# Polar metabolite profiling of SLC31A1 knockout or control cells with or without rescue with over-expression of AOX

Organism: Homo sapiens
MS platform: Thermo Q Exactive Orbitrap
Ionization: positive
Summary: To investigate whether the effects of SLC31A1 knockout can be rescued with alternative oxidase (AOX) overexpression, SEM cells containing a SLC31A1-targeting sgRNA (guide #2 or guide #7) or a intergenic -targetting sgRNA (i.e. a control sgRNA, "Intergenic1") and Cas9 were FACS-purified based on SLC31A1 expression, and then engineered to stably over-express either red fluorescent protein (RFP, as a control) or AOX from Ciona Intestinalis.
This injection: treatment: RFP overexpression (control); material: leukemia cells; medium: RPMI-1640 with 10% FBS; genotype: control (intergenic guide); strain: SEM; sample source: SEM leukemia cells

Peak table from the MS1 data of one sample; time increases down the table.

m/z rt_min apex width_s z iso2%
143.118 7.58 4.0e4 20 - -
198.185 7.58 2.9e4 15 - -
274.103 7.61 2.0e5 15 - -
385.073 7.61 1.4e5 32 - -
253.111 7.61 8.0e4 51 - -
469.094 7.61 7.2e4 23 - -
230.113 7.61 4.9e4 23 - -
421.096 7.61 3.9e4 15 - -
72.044 7.61 3.4e4 32 - -
124.087 7.63 3.2e5 127 - -
162.076 7.63 2.2e5 57 - -
447.112 7.63 1.5e5 33 - -
123.040 7.63 9.1e4 39 - -
334.112 7.63 8.2e4 47 - -
144.102 7.63 7.6e4 18 - -
327.079 7.63 4.6e4 33 - -
191.038 7.63 3.3e4 8 - -
267.049 7.63 3.1e4 18 - -
164.067 7.66 1.4e5 38 - -
277.089 7.66 1.2e5 17 - -
443.078 7.66 8.2e4 24 - -
310.111 7.66 3.1e4 17 - -
227.212 7.66 3.0e4 11 - -
156.066 7.68 8.1e4 95 - -
215.054 7.68 5.0e4 12 - -
329.060 7.68 4.1e4 9 - -
510.144 7.68 2.9e4 14 - -
366.138 7.71 1.2e5 84 - -
229.082 7.71 6.8e4 47 - -
343.063 7.71 5.3e4 26 - -
212.055 7.71 4.7e4 27 - -
433.143 7.71 4.1e4 6 - -
367.092 7.71 3.8e4 26 - -
202.082 7.71 3.1e4 9 - -
205.191 7.73 1.4e5 87 - -
250.988 7.73 6.9e4 57 - -
317.047 7.73 5.1e4 24 - -
376.094 7.76 1.5e5 59 - -
413.068 7.76 9.9e4 29 - -
335.057 7.76 5.5e4 26 - -
256.045 7.76 5.4e4 17 - -
382.114 7.76 5.0e4 9 - -
379.029 7.76 4.0e4 18 - -
494.149 7.76 3.3e4 8 - -
391.086 7.78 3.2e5 56 1 -
173.092 7.78 2.8e5 18 - -
209.003 7.78 9.5e4 18 - -
457.075 7.78 6.9e4 18 - -
153.091 7.78 3.0e4 11 - -
244.129 7.81 8.9e4 18 - -
384.112 7.81 8.0e4 27 - -
245.076 7.81 4.9e4 14 - -
257.066 7.81 4.7e4 21 - -
442.154 7.81 3.9e4 15 - -
105.074 7.81 3.7e4 20 - -
212.164 7.81 3.6e4 23 - -
228.050 7.81 3.4e4 11 - -
217.071 7.83 1.1e5 33 - -
358.042 7.83 1.0e5 9 - -
374.997 7.83 8.9e4 9 - -
370.133 7.83 7.4e4 57 - -
435.092 7.83 6.9e4 12 - -
121.040 7.83 6.1e4 9 - -
386.108 7.83 5.2e4 6 - -
292.083 7.83 4.4e4 11 - -
75.100 7.83 4.4e4 26 - -
179.034 7.83 4.3e4 14 - -
221.085 7.83 4.3e4 15 - -
279.070 7.86 2.5e5 75 - -
155.045 7.86 2.5e5 17 - -
276.071 7.86 2.2e5 38 - -
370.042 7.86 1.5e5 9 - -
353.086 7.86 1.1e5 11 - -
213.123 7.86 1.1e5 87 - -
178.123 7.86 1.0e5 27 - -
361.054 7.86 1.0e5 9 - -
384.091 7.86 8.5e4 18 - -
382.077 7.86 8.4e4 9 - -
161.165 7.86 7.7e4 30 - -
316.101 7.86 5.4e4 57 - -
308.069 7.86 4.6e4 41 - -
336.128 7.86 4.2e4 39 - -
147.022 7.86 3.7e4 21 - -
261.060 7.88 3.0e5 89 1 -
385.127 7.88 2.2e5 16 - -
216.050 7.88 1.2e5 32 - -
356.098 7.88 1.1e5 7 - -
372.091 7.88 6.7e4 20 - -
344.096 7.88 5.7e4 47 - -
316.063 7.88 3.6e4 17 - -
331.043 7.91 3.3e5 18 1 -
149.027 7.91 2.5e5 13 - -
221.065 7.91 2.3e5 18 - -
178.035 7.91 1.9e5 26 - -
325.092 7.91 1.5e5 12 - -
151.029 7.91 1.0e5 30 - -
196.060 7.91 9.0e4 27 - -
347.003 7.91 8.4e4 7 - -
139.039 7.91 8.2e4 47 - -
330.047 7.91 8.2e4 20 - -
500.105 7.91 7.1e4 15 - -
347.016 7.91 6.4e4 12 - -
150.027 7.91 5.3e4 125 - -
143.154 7.91 5.0e4 63 - -
168.065 7.91 4.1e4 36 - -
328.103 7.93 3.0e5 12 - -
247.129 7.93 1.8e5 15 - -
154.044 7.93 1.1e5 13 - -
194.085 7.93 1.0e5 54 - -
327.107 7.93 7.6e4 6 - -
324.091 7.93 6.3e4 36 - -
680.473 7.93 4.5e4 57 - -
74.023 7.93 4.4e4 6 - -
288.107 7.93 3.7e4 20 - -
297.097 7.96 3.3e5 10 - -
472.109 7.96 2.9e5 10 - -
319.022 7.96 1.9e5 10 - -
332.063 7.96 1.3e5 12 - -
329.086 7.96 1.3e5 35 - -
603.072 7.96 1.0e5 7 - -
281.067 7.96 1.0e5 12 - -
305.001 7.96 7.9e4 15 - -
270.118 7.96 7.6e4 35 - -
140.071 7.96 6.4e4 15 - -
264.107 7.96 5.8e4 41 - -
337.019 7.96 5.6e4 6 - -
502.121 7.96 5.5e4 13 - -
302.052 7.98 2.1e5 10 - -
98.984 7.98 2.1e5 13 - -
203.103 7.98 1.3e5 26 - -
325.030 7.98 1.3e5 13 - -
258.060 7.98 1.2e5 45 - -
186.076 7.98 1.2e5 21 - -
471.112 7.98 7.8e4 9 - -
300.994 7.98 5.5e4 7 - -
306.129 7.98 4.3e4 13 - -
173.021 8.01 2.7e5 10 - -
810.128 8.01 2.0e5 17 1 -
721.050 8.01 1.5e5 10 - -
283.049 8.01 1.4e5 10 - -
413.062 8.01 1.3e5 9 - -
285.013 8.01 1.2e5 9 - -
503.049 8.01 1.0e5 6 - -
413.047 8.01 9.0e4 17 - -
140.011 8.01 8.2e4 7 - -
366.114 8.01 8.1e4 6 - -
245.113 8.01 7.3e4 27 - -
447.072 8.01 7.1e4 17 - -
374.107 8.01 6.4e4 50 - -
486.144 8.01 5.7e4 30 - -
420.149 8.01 5.0e4 26 - -
267.050 8.01 4.4e4 14 - -
444.055 8.03 3.1e5 10 - -
177.043 8.03 3.1e5 9 - -
244.081 8.03 3.1e5 18 - -
179.041 8.03 3.0e5 9 - -
448.049 8.03 2.7e5 9 - -
342.043 8.03 2.7e5 9 1 -
707.070 8.03 2.6e5 9 - -
499.056 8.03 2.4e5 10 - -
160.024 8.03 2.3e5 36 - -
285.046 8.03 2.1e5 10 - -
497.059 8.03 2.0e5 9 - -
106.086 8.03 1.9e5 36 - -
501.052 8.03 1.8e5 9 - -
160.060 8.03 1.7e5 33 - -
217.082 8.03 1.7e5 15 - -
387.089 8.03 1.5e5 59 - -
391.052 8.03 1.4e5 10 - -
362.107 8.03 1.4e5 57 - -
393.049 8.03 1.3e5 9 - -
227.103 8.03 1.3e5 26 - -
150.076 8.03 1.3e5 20 - -
287.044 8.03 1.1e5 10 - -
442.058 8.03 1.1e5 9 - -
79.229 8.03 1.1e5 9 - -
181.037 8.03 1.0e5 9 - -
206.066 8.03 9.1e4 54 - -
340.086 8.03 9.0e4 20 - -
566.132 8.03 9.0e4 12 - -
79.007 8.03 9.0e4 7 - -
396.064 8.03 8.9e4 9 - -
395.045 8.03 8.8e4 7 - -
79.450 8.03 8.5e4 7 - -
304.065 8.03 8.3e4 42 - -
329.047 8.03 8.2e4 24 - -
180.087 8.03 7.4e4 27 - -
658.063 8.03 7.1e4 7 - -
172.116 8.03 6.8e4 213 - -
607.058 8.03 5.5e4 6 - -
582.126 8.03 4.4e4 21 - -
301.052 8.06 2.3e5 54 - -
173.056 8.06 2.1e5 50 - -
287.076 8.06 1.7e5 14 - -
335.096 8.06 1.3e5 51 - -
146.045 8.06 1.1e5 38 - -
200.055 8.06 1.1e5 32 - -
491.101 8.06 1.1e5 30 - -
203.055 8.06 1.0e5 20 - -
365.106 8.06 1.0e5 56 - -
